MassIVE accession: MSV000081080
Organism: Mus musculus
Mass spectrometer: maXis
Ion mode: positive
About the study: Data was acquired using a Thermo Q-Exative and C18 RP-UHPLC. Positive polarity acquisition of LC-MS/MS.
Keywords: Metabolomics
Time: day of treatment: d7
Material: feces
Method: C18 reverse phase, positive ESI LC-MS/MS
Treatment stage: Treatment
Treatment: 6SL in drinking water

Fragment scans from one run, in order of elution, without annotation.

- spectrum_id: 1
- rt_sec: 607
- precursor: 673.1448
#m/z,Relative (%)
108.0874,1
117.0948,1
175.1393,1
233.1823,1
331.2259,1
388.2590,1
389.2637,1
395.2628,1
402.2704,1
405.2613,1
429.2978,1
433.2951,1
447.3071,2
475.3212,1
505.3504,3
563.3926,2
621.4406,1
624.4390,1
624.7657,1
670.7971,1
671.4622,1
673.1435,100
END

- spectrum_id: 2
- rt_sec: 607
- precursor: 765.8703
#m/z,Relative (%)
117.0946,1
157.1261,1
345.2295,1
395.2665,1
439.2850,1
497.3315,1
498.3284,1
504.3466,1
505.3497,2
519.3541,1
533.3451,1
535.3699,1
687.4800,1
687.8180,1
702.5013,1
709.4914,1
716.8330,3
717.1651,2
717.5031,2
719.1483,1
725.4918,1
765.8716,100
END

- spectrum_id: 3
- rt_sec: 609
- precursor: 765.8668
#m/z,Relative (%)
115.0798,1
117.0939,1
133.0904,2
389.2626,1
393.2182,1
409.2762,1
431.2862,1
451.2673,1
460.3099,2
498.3257,1
505.3545,2
556.8716,1
563.3904,2
609.7570,1
665.4656,1
673.1368,2
687.8173,2
688.1539,2
709.4742,1
721.8284,2
737.5269,1
765.8665,100
END

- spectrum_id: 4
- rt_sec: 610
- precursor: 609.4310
#m/z,Relative (%)
108.0885,1
117.0950,1
313.2109,1
331.2193,1
371.2523,1
379.2493,1
380.2601,1
380.7585,1
389.2619,2
409.2762,2
409.7784,1
438.2998,1
438.7984,1
447.3067,2
448.3116,1
467.3286,1
505.3511,2
506.3471,1
525.3730,1
554.3890,1
563.3958,2
609.4309,100
END

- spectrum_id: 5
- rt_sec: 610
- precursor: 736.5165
#m/z,Relative (%)
115.0798,1
117.0949,1
157.1295,1
381.2492,1
395.2631,2
402.2646,1
405.2573,1
410.2784,1
424.7893,1
439.2917,1
446.2961,1
453.3095,2
468.3107,1
475.3152,1
482.3234,1
512.3429,1
672.8118,1
687.4872,2
687.8141,4
688.1499,2
688.4867,1
736.5163,100
END

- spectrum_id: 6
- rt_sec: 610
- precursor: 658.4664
#m/z,Relative (%)
87.0467,1
108.0891,2
115.0790,1
117.0943,2
175.1389,2
233.1843,1
313.2040,1
347.2138,1
380.2557,2
389.2623,2
419.2709,2
424.2846,1
438.2993,1
447.3068,3
453.3090,1
477.3166,1
505.3442,2
535.3652,1
563.3953,1
609.7573,1
621.4403,1
658.4659,100
END

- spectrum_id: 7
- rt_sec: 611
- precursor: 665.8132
#m/z,Relative (%)
117.0953,49
133.0914,46
255.1667,48
313.2062,40
347.2155,62
359.2329,52
380.2578,42
388.2537,76
389.2629,56
405.2590,66
409.2787,57
417.2763,100
438.3004,71
446.2997,81
447.3061,72
463.3018,47
467.3235,50
475.3197,71
475.8175,76
504.3458,75
533.3619,40
621.4363,61
END

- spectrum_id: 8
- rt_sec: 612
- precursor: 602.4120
#m/z,Relative (%)
117.0897,58
186.1198,36
233.1710,40
313.1966,31
331.2055,38
351.2167,87
371.2348,53
380.2402,58
380.7418,32
389.2437,93
390.2488,33
409.2617,78
438.2819,72
438.7835,45
447.2896,100
448.2890,33
467.3031,64
487.3170,45
496.3226,44
505.3296,48
525.3474,65
583.3839,31
END

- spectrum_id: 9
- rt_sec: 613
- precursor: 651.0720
#m/z,Relative (%)
117.0825,71
331.1853,43
351.2014,49
361.1947,60
366.2060,74
373.2040,50
380.2230,46
380.7220,57
389.2242,59
395.2270,68
402.2284,46
409.2400,100
419.2345,82
420.2407,59
424.2442,65
447.2624,69
453.2607,73
453.7635,51
467.2764,53
477.2689,60
482.2792,68
505.2996,44
END

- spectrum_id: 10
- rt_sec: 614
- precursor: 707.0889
#m/z,Relative (%)
99.0716,2
115.0669,1
117.0816,2
137.0957,1
175.1193,1
395.2189,1
419.2272,1
424.2392,2
446.2523,1
447.2601,1
453.2586,1
468.2601,1
482.2677,1
505.2909,1
526.2990,1
535.3087,1
563.3320,1
651.3936,1
658.3903,3
658.7318,2
679.4034,1
707.0883,100
END

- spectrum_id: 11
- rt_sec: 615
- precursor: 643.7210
#m/z,Relative (%)
108.0762,1
115.0676,1
117.0817,2
197.0979,1
233.1547,1
380.2209,1
389.2212,2
402.2304,2
409.2338,2
431.2481,2
433.2476,1
438.2529,2
447.2581,2
460.2657,1
460.7542,1
467.2734,1
491.2806,2
505.2950,2
563.3320,2
607.3505,1
621.3692,2
643.7198,100
END

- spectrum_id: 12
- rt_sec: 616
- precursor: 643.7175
#m/z,Relative (%)
117.0798,2
175.1197,1
373.2078,1
375.2061,1
380.2181,1
389.2190,2
402.2224,1
409.2348,1
431.2445,1
433.2438,1
438.2525,1
447.2562,2
460.2644,1
489.2776,1
491.2799,1
505.2938,2
549.3152,1
563.3270,1
607.3513,1
621.3716,1
641.8644,1
643.7162,100
END

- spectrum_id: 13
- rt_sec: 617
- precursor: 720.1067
#m/z,Relative (%)
117.0807,39
175.1170,62
233.1551,39
374.1978,50
377.1831,43
389.2181,38
403.2175,39
432.2374,43
438.2529,46
447.2543,54
461.2511,44
461.7492,49
490.2721,42
505.2928,44
519.2881,37
563.3298,43
679.4048,38
716.4147,89
716.7477,100
717.0826,75
717.4209,38
717.7659,41
END

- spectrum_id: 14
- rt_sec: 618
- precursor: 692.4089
#m/z,Relative (%)
117.0802,2
175.1177,1
233.1594,1
347.1732,1
371.2092,1
389.2183,2
395.7192,1
409.2339,1
431.2423,1
433.2405,1
446.2476,1
447.2557,2
449.2369,1
505.2901,1
549.3152,1
562.3223,1
579.3170,1
621.3630,1
643.3748,2
643.7134,2
644.0490,1
692.4083,100
END

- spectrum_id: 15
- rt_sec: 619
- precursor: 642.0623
#m/z,Relative (%)
117.0818,48
175.1169,49
342.1918,41
373.2069,76
375.2025,87
380.2167,41
389.2188,77
402.2234,54
409.2308,62
431.2404,76
433.2364,47
438.2467,70
447.2561,100
460.2581,40
467.2709,51
489.2776,50
491.2811,42
505.2893,51
549.3125,43
563.3262,54
621.3641,64
END

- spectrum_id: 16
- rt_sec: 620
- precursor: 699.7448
#m/z,Relative (%)
233.1515,62
333.1566,70
371.2024,63
389.2096,88
391.1897,68
410.2173,87
438.2422,87
439.2319,74
447.2490,91
467.2581,73
468.2516,92
497.2682,100
507.2621,62
526.2880,76
555.3018,61
563.3213,63
643.3693,100
643.7014,80
677.3945,81
677.7235,95
678.0590,65
678.3887,63
END

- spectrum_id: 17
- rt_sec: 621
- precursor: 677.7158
#m/z,Relative (%)
99.0695,1
117.0786,3
175.1131,1
255.1277,2
389.2082,1
395.2057,1
409.2177,1
419.2143,2
447.2419,2
477.2470,2
491.2657,1
505.2798,2
563.3135,2
621.3511,1
629.0306,2
629.3503,2
651.3539,1
674.8631,2
675.1167,1
675.3652,2
675.6143,2
677.7161,100
END

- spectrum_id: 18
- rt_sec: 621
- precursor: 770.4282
#m/z,Relative (%)
117.0783,2
351.1800,1
360.1671,1
373.2003,1
374.1826,1
375.1845,2
389.1917,1
409.7165,1
425.2126,1
447.2335,3
454.2274,1
505.2679,3
512.2650,1
621.8388,1
677.7321,1
692.3880,2
707.0637,1
708.0726,1
721.3966,2
721.7476,3
722.0614,2
770.4302,100
END

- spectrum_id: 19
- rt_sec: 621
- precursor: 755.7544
#m/z,Relative (%)
361.1864,1
373.1978,1
395.2029,1
402.2171,1
419.2203,2
439.2256,1
453.2393,1
482.2568,1
490.2547,2
497.2641,1
504.2769,1
521.2661,1
677.3899,1
692.0627,1
692.3878,1
706.7231,3
707.0571,4
707.3982,4
707.7364,2
709.3854,1
753.4080,1
755.7554,100
END

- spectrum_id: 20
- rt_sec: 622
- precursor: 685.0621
#m/z,Relative (%)
117.0768,70
233.1505,39
313.1639,43
359.1849,49
366.1922,43
388.1974,68
389.2100,49
395.2057,39
405.2006,63
409.2179,60
417.2193,100
438.2405,45
446.2382,67
447.2386,79
453.2408,40
463.2337,46
467.2564,72
475.2514,86
496.2753,38
504.2704,41
504.7679,48
629.0287,38
END

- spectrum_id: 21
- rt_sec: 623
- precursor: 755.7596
#m/z,Relative (%)
87.0357,1
117.0803,2
157.1061,1
255.1269,1
367.1776,2
421.1907,1
431.2268,2
446.2368,1
447.2398,2
468.2511,1
490.2534,1
496.2735,1
504.2665,1
570.3124,1
577.3058,1
677.3961,1
692.0505,1
692.3856,2
701.7310,1
707.0643,3
707.4012,2
755.7603,100
END

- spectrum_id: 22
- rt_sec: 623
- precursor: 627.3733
#m/z,Relative (%)
175.1135,37
233.1499,36
313.1668,47
351.1870,39
371.1978,46
380.2022,41
380.7067,44
389.2090,71
409.2220,61
409.7220,38
438.2401,37
447.2430,100
467.2608,46
467.7570,34
496.2753,54
505.2799,76
506.2864,38
525.2900,47
563.3157,59
564.3185,35
603.3392,34
621.3527,74
END

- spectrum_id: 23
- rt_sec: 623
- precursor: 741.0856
#m/z,Relative (%)
117.0800,1
373.2021,1
395.2078,1
403.1993,1
405.2019,1
409.2218,1
417.2259,1
424.2265,1
432.2234,1
446.2352,1
505.2808,1
563.3103,1
629.0125,1
677.3848,1
677.7167,1
692.0556,4
692.3908,5
692.7216,6
693.0635,2
693.3947,1
721.3988,1
741.0856,100
END

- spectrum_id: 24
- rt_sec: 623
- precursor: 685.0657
#m/z,Relative (%)
117.0782,40
186.1047,45
313.1647,68
347.1666,45
371.2018,56
380.2044,49
388.2016,40
389.2103,62
405.2003,96
409.2213,61
409.7244,48
445.2293,43
446.2356,61
446.7347,49
447.2434,100
463.2401,44
467.7593,42
475.2529,59
504.2728,97
533.2927,49
628.6900,40
629.0232,71
END

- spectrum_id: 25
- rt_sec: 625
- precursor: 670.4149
#m/z,Relative (%)
117.0816,76
186.1099,63
313.1723,74
361.1923,83
380.2173,63
389.2223,96
395.2213,62
395.7267,66
409.2378,58
419.2321,100
424.2421,76
438.2554,73
447.2600,76
453.2574,92
453.7607,56
460.2654,50
482.2807,48
511.2971,80
511.7956,51
540.3176,60
628.7115,69
629.0433,61
END

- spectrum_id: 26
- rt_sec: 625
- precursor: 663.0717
#m/z,Relative (%)
117.0816,2
175.1185,2
233.1552,2
331.1836,1
361.1906,1
375.2081,2
402.2283,2
409.7382,2
431.2527,2
431.7521,1
433.2444,2
438.2583,2
447.2552,3
489.2786,2
496.2954,1
505.3009,3
518.2996,1
525.3188,1
621.3738,2
631.1140,1
643.7266,1
663.0678,100
END

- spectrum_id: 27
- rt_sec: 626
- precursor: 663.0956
#m/z,Relative (%)
108.0814,3
115.0707,1
117.0850,2
157.1153,1
175.1279,2
179.1091,1
375.2199,2
389.2363,2
409.2532,1
409.7544,1
431.2637,2
433.2628,1
438.2729,1
447.2787,2
460.2879,1
467.2881,2
496.3131,1
505.3152,2
563.3589,1
607.3812,1
621.3983,2
663.0948,100
END

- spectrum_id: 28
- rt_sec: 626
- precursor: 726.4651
#m/z,Relative (%)
108.0823,1
117.0866,2
175.1269,1
333.1759,1
375.2173,1
389.2353,1
424.2574,2
439.2635,1
447.2715,1
453.2815,1
460.2850,2
482.2922,2
540.3364,1
677.4311,4
677.7726,5
678.1038,7
678.4340,3
689.6815,1
707.1127,1
707.4543,2
723.4568,1
726.4660,100
END

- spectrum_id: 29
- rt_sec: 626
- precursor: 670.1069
#m/z,Relative (%)
117.0872,85
313.1879,49
361.2058,55
366.2177,54
371.2353,53
380.2327,100
389.2370,62
395.2391,92
402.2431,61
409.2495,94
419.2506,72
424.2587,96
438.2701,82
453.2771,66
453.7811,59
467.2924,67
467.7963,53
482.2986,64
482.8015,70
511.3163,57
628.7361,52
667.9133,50
END

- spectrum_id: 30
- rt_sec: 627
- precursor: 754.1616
#m/z,Relative (%)
99.0763,46
117.0864,54
233.1660,43
380.2346,50
389.2332,43
409.2582,62
425.2479,51
438.2791,62
447.2793,45
454.7684,51
467.2923,46
483.2874,45
541.3311,57
563.3539,57
599.3657,46
677.7697,40
679.4440,51
707.4558,43
750.4665,100
750.7990,54
751.1382,71
751.4706,46
END

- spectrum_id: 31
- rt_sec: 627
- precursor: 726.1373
#m/z,Relative (%)
108.0831,1
117.0871,1
175.1287,1
381.2253,2
389.2398,1
424.7524,1
431.2688,1
439.2662,1
446.2721,2
447.2792,2
449.2605,1
468.2858,1
497.3068,1
505.3188,1
677.4423,2
677.7755,4
678.1028,2
678.4443,1
678.7689,1
679.4415,1
723.4657,1
726.1377,100
END

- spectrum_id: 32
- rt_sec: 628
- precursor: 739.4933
#m/z,Relative (%)
157.1195,43
377.2034,42
389.2406,52
409.2573,42
433.2653,37
438.2736,38
439.2713,40
461.2754,68
461.7794,49
490.2986,45
496.3164,38
519.3215,68
519.8159,39
548.3414,41
563.3614,37
621.4059,52
679.4406,74
692.1179,50
692.4443,45
735.8035,100
736.1387,72
736.4666,69
END

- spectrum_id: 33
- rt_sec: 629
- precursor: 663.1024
#m/z,Relative (%)
313.1907,1
375.2298,1
380.2368,1
380.7377,1
389.2423,1
402.2503,1
409.2554,1
431.2666,1
433.2660,1
438.2784,1
438.7782,1
447.2809,1
460.2946,1
460.7910,1
467.2997,1
489.3117,1
491.3063,1
505.3244,1
563.3647,1
607.3875,1
621.4041,1
663.1031,100
END

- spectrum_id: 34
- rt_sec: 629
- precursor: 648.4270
#m/z,Relative (%)
117.0885,2
157.1160,1
175.1288,2
233.1681,1
313.1928,2
371.2323,2
380.2333,2
389.2416,3
409.2567,1
409.7636,1
438.2774,2
447.2850,3
448.2887,2
467.2999,2
496.3204,2
496.8246,1
505.3266,3
563.3631,2
621.4020,3
629.0795,1
645.6601,1
648.4265,100
END

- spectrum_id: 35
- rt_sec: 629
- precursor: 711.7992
#m/z,Relative (%)
233.1721,1
380.2322,1
388.2305,1
389.2413,1
409.7538,1
417.2575,1
417.7646,1
433.2692,1
446.2802,1
447.2841,2
460.2876,1
475.2943,1
475.7919,1
505.3216,1
563.3613,1
591.3671,1
662.7642,3
663.1003,3
663.4363,2
663.7756,2
667.9354,1
711.7991,100
END

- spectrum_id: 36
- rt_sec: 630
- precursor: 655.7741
#m/z,Relative (%)
117.0877,68
175.1287,77
313.1924,53
375.2278,84
380.2326,64
389.2432,100
402.2499,86
409.2607,68
409.7592,56
431.2715,72
433.2657,83
438.2767,97
447.2840,74
460.2914,91
460.7913,69
467.3016,83
489.3098,72
491.3061,88
496.3173,52
505.3246,51
549.3465,55
554.3589,54
END

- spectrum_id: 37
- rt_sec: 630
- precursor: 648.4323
#m/z,Relative (%)
175.1304,1
313.1947,1
331.2030,1
351.2208,1
371.2364,1
380.2368,1
389.2469,1
390.2472,1
409.2608,2
438.2827,1
447.2851,3
448.2896,1
467.3043,2
467.8032,1
496.3217,1
496.8311,1
505.3246,2
506.3327,1
563.3670,2
621.4042,1
645.6602,1
648.4332,100
END

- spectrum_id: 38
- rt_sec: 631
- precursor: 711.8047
#m/z,Relative (%)
233.1699,1
373.7350,1
388.2343,1
389.2443,1
405.2391,1
409.2598,1
417.2507,1
424.2677,1
446.2817,1
447.2902,1
467.8033,1
504.3192,1
505.3295,1
561.3520,1
563.3688,1
662.7699,1
663.1065,2
663.4448,2
678.9285,1
679.4442,1
695.4390,1
711.8054,100
END

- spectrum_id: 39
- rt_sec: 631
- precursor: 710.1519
#m/z,Relative (%)
117.0884,25
233.1712,22
388.2389,19
402.2473,19
417.2597,27
438.2809,31
446.2809,26
447.2883,33
467.2975,22
475.3010,27
489.3207,24
504.3153,23
505.3288,25
562.3607,19
563.3638,25
621.4081,25
662.7708,97
663.1063,100
663.4400,58
663.7764,30
707.1310,20
707.4595,25
END

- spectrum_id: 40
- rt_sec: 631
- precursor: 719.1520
#m/z,Relative (%)
117.0884,37
233.1723,37
352.2082,34
391.2256,38
409.2568,38
410.2527,97
438.2788,50
439.2722,83
439.7721,39
447.2824,48
468.2892,41
468.7877,36
497.3140,46
623.3920,34
662.7705,94
663.1082,100
663.4402,91
663.7690,71
696.7877,46
697.1264,45
697.4582,46
716.7849,43
END

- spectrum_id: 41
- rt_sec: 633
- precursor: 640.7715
#m/z,Relative (%)
117.0892,52
186.1243,29
233.1725,31
313.1956,35
331.2068,30
351.2214,41
371.2357,31
380.2433,65
389.2483,95
409.2618,93
409.7641,27
438.2831,100
438.7837,36
447.2890,86
467.3016,74
467.8082,43
496.3244,50
496.8296,37
505.3263,57
525.3428,33
563.3691,32
621.4119,34
END

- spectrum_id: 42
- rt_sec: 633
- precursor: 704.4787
#m/z,Relative (%)
117.0895,48
359.2155,37
388.2378,39
389.2462,50
409.2627,45
417.2591,56
417.7596,38
438.2870,39
446.2809,53
447.2860,38
463.2773,46
467.2990,53
475.3029,72
475.8008,39
496.3219,49
504.3201,42
562.3610,39
648.1019,100
648.4340,76
648.7679,61
662.7769,66
663.1091,44
END

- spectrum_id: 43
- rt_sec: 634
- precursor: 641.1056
#m/z,Relative (%)
117.0896,59
157.0995,27
175.1298,44
233.1713,44
313.1942,32
331.2056,39
351.2229,27
371.2363,29
380.2412,42
389.2447,61
409.2604,100
409.7647,33
438.2823,98
438.7868,45
447.2876,69
467.3041,70
467.8036,28
496.3219,43
496.8285,34
505.3272,57
525.3445,28
563.3718,29
END

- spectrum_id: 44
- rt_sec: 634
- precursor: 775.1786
#m/z,Relative (%)
115.0753,1
187.1136,2
389.2445,1
438.2925,1
439.7759,1
453.2953,2
461.2968,1
496.8199,1
512.3170,1
518.3311,1
526.8221,1
548.3514,1
621.4019,2
648.4301,2
697.4604,2
711.4789,2
711.8071,2
726.1445,2
726.4809,5
726.8098,6
773.5336,1
775.1784,100
END

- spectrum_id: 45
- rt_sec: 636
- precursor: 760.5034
#m/z,Relative (%)
157.1192,2
165.0928,2
215.1433,2
244.1544,2
433.2770,2
446.7803,2
453.2859,2
467.2967,2
504.3277,3
505.3258,2
648.4308,3
648.7641,2
649.0986,2
663.4363,2
697.1371,2
711.4702,6
711.8029,6
712.1381,4
712.4822,3
740.8154,2
758.2275,2
760.5039,100
END

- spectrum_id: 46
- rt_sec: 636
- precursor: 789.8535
#m/z,Relative (%)
349.1864,2
380.2385,3
389.2309,3
402.2479,2
409.2613,3
489.3061,3
534.8397,2
696.7969,4
697.1304,5
697.4644,6
697.7913,5
711.4724,4
711.8115,4
712.1470,4
731.4713,3
741.1537,3
741.4849,3
745.4911,6
745.8252,6
746.1672,6
746.4832,4
789.8551,100
END

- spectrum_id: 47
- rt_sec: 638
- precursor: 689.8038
#m/z,Relative (%)
117.0892,54
186.1228,57
361.2133,69
366.2293,44
373.2319,44
380.2409,62
389.2470,68
395.2471,69
409.2607,52
419.2573,47
424.2690,80
431.2749,47
438.2806,54
447.2878,67
453.2870,87
453.7866,49
467.8029,46
482.3097,55
511.3311,46
648.0964,100
648.4334,78
648.7599,68
END

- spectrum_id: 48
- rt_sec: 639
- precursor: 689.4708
#m/z,Relative (%)
117.0885,68
147.1015,57
337.2050,65
366.2295,71
375.2351,56
380.2400,66
389.2509,56
395.2438,96
409.2646,81
419.2539,77
424.2673,89
438.2811,100
447.2935,56
453.7943,67
467.3051,56
489.3200,58
511.3328,60
540.3492,66
569.3671,59
648.1011,92
667.4454,60
667.7842,59
END

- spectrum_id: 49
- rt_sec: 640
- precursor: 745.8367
#m/z,Relative (%)
117.0900,1
373.2353,1
389.2530,1
410.2559,1
431.2721,1
439.2759,1
439.7725,1
467.3065,1
468.3031,1
477.3074,1
482.8245,1
526.3491,1
526.8391,1
555.3613,1
563.3840,1
696.8014,3
697.1355,2
697.4706,3
697.8051,2
704.4604,1
726.1431,1
745.8360,100
END

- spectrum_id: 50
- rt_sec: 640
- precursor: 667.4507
#m/z,Relative (%)
108.0854,3
117.0925,2
175.1336,3
351.2203,3
380.2453,2
389.2520,3
409.7708,3
438.2890,2
447.2884,3
466.3043,2
467.3019,3
467.8157,1
496.3436,2
503.3152,1
505.3336,2
621.4200,2
648.1033,5
648.4390,4
648.7769,2
665.2261,1
667.4512,100
END

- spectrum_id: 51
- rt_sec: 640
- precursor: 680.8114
#m/z,Relative (%)
117.0904,72
371.2395,38
373.2343,54
375.2347,42
389.2499,84
402.2585,94
409.2643,73
409.7659,55
431.2760,63
433.2748,75
438.2887,52
447.2941,100
460.3009,55
467.3101,58
489.3202,61
491.3208,55
496.3315,50
505.3320,41
518.3444,47
549.3605,43
563.3771,49
665.4427,43
END

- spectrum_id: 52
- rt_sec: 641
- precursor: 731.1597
#m/z,Relative (%)
99.0800,1
108.0854,2
117.0902,2
173.1174,2
347.2047,1
380.2434,2
389.2500,1
433.2744,2
446.2846,1
463.2904,2
467.3138,2
563.3742,2
665.4422,2
682.1298,7
682.4591,9
682.7954,7
683.1267,3
683.8002,2
696.4633,2
711.4825,3
711.8121,2
731.1611,100
END

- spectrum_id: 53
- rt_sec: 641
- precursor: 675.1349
#m/z,Relative (%)
117.0903,50
233.1752,29
344.2165,27
373.2331,40
375.2331,100
380.2433,56
389.2475,44
402.2578,57
409.2619,38
431.2815,77
433.2751,33
438.2854,56
438.7894,58
447.2927,55
460.2952,55
467.3076,33
489.3211,28
491.3142,29
496.3272,32
505.3324,31
518.3433,28
563.3726,31
END

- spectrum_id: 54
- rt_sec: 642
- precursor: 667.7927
#m/z,Relative (%)
157.1049,1
157.1261,1
175.1314,1
351.2292,1
371.2422,1
380.2470,2
389.2538,2
409.2690,2
438.2910,2
438.7898,1
447.2976,3
467.3080,2
496.3313,1
496.8334,1
505.3351,2
525.3459,1
563.3810,1
564.3746,1
583.3942,1
621.4223,1
648.4373,1
667.7931,100
END

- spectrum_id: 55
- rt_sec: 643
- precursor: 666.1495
#m/z,Relative (%)
117.0936,29
186.1259,30
233.1792,37
313.2039,38
380.2541,70
380.7581,33
389.2578,48
409.2751,44
409.7794,54
438.2970,66
447.3016,100
467.3160,36
496.3428,45
505.3467,66
525.3593,40
554.3798,31
563.3875,71
583.4026,32
621.4321,47
622.4351,31
663.1278,38
663.4648,40
END

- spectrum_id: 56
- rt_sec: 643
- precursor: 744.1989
#m/z,Relative (%)
117.0930,43
186.1263,72
352.2252,44
380.2561,46
389.2614,58
409.2726,69
431.2853,53
438.2970,48
439.2869,55
447.2997,72
467.3157,70
468.3083,62
505.3481,79
526.3497,99
563.3896,49
679.4703,52
696.8196,73
697.1493,67
697.4849,59
739.5052,44
740.5037,49
741.1838,100
END

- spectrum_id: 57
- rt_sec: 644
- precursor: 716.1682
#m/z,Relative (%)
157.1082,2
288.1976,2
361.2241,2
395.2609,4
438.2938,3
467.8192,2
496.3321,3
496.8369,2
540.8751,2
543.3525,2
563.3856,3
667.4656,8
667.8024,22
668.1374,10
668.4712,7
668.8046,3
682.2179,2
696.8152,3
697.1539,5
712.4853,3
714.1431,2
716.1657,100
END

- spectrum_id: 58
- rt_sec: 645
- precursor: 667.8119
#m/z,Relative (%)
186.1307,1
313.2083,1
342.2308,1
351.2361,1
371.2522,1
380.2591,1
389.2638,1
409.2796,2
409.7805,1
438.3039,1
438.8021,1
447.3090,1
467.3215,1
467.8248,1
496.3468,1
505.3517,2
525.3682,1
554.3920,1
563.3956,1
621.4381,2
622.4445,1
667.8125,100
END

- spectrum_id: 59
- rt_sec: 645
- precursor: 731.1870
#m/z,Relative (%)
117.0955,2
175.1382,1
351.2397,1
373.2451,1
380.2600,1
388.2551,1
389.2657,2
417.2801,1
446.3014,1
447.3058,2
467.3249,1
475.3226,1
496.3463,1
504.8477,1
505.3500,1
533.3643,1
667.4722,1
682.1528,1
682.4899,2
682.8163,3
695.4818,1
731.1879,100
END

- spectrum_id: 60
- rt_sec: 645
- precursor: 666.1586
#m/z,Relative (%)
117.0945,24
175.1385,25
186.1309,36
313.2085,35
331.2229,22
371.2539,35
380.2600,64
380.7595,24
389.2654,65
409.2831,41
409.7845,29
438.3026,58
438.8035,34
447.3083,100
467.3262,76
467.8264,38
496.3441,53
496.8508,34
505.3513,62
525.3682,29
563.3929,51
621.4396,61
END
